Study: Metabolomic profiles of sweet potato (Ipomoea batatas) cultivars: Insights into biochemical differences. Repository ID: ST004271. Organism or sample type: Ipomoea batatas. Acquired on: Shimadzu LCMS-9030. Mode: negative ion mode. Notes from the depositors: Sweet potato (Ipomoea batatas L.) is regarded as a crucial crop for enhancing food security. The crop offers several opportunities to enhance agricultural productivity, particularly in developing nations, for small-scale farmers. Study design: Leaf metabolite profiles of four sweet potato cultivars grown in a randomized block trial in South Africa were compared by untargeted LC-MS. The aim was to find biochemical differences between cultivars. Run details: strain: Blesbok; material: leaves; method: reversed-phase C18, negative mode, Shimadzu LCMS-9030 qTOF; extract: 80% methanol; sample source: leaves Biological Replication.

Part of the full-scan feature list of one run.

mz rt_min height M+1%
723.8322 6.23 2.3e3 52
789.5098 6.23 1.6e3 -
724.0022 6.23 1.6e3 -
676.1358 6.23 1.3e3 -
794.4524 6.23 9.6e2 -
739.3608 6.24 3.6e3 -
808.4689 6.24 2.8e3 -
716.3439 6.24 1.7e3 -
723.9068 6.24 1.6e3 142
712.6026 6.24 1.1e3 -
277.1601 6.24 9.8e2 -
722.8125 6.24 3.4e3 -
808.4560 6.24 2.3e3 -
398.1395 6.24 2.2e3 -
724.5438 6.24 1.9e3 -
723.7651 6.25 3.5e3 38
676.0386 6.25 1.4e3 -
724.1332 6.25 1.3e3 -
724.9476 6.25 1.3e3 87
676.9108 6.25 1.1e3 -
757.3434 6.25 3.6e3 -
676.5240 6.25 2.8e3 -
724.4883 6.25 2.4e3 -
722.9054 6.25 2.3e3 -
725.0339 6.25 1.6e3 -
715.9896 6.25 1.2e3 -
725.4562 6.25 1.1e3 -
675.6630 6.25 1.0e3 -
723.6979 6.25 2.6e3 39
724.2953 6.25 2.1e3 -
725.0724 6.25 1.2e3 -
766.3967 6.25 1.1e3 -
711.5814 6.25 1.0e3 -
677.0409 6.25 1.0e3 -
676.5080 6.26 3.4e3 -
787.3504 6.26 1.8e3 -
461.1522 6.26 1.7e3 -
721.2119 6.26 1.3e3 -
277.1559 6.26 1.1e3 -
675.2614 6.26 1.6e3 -
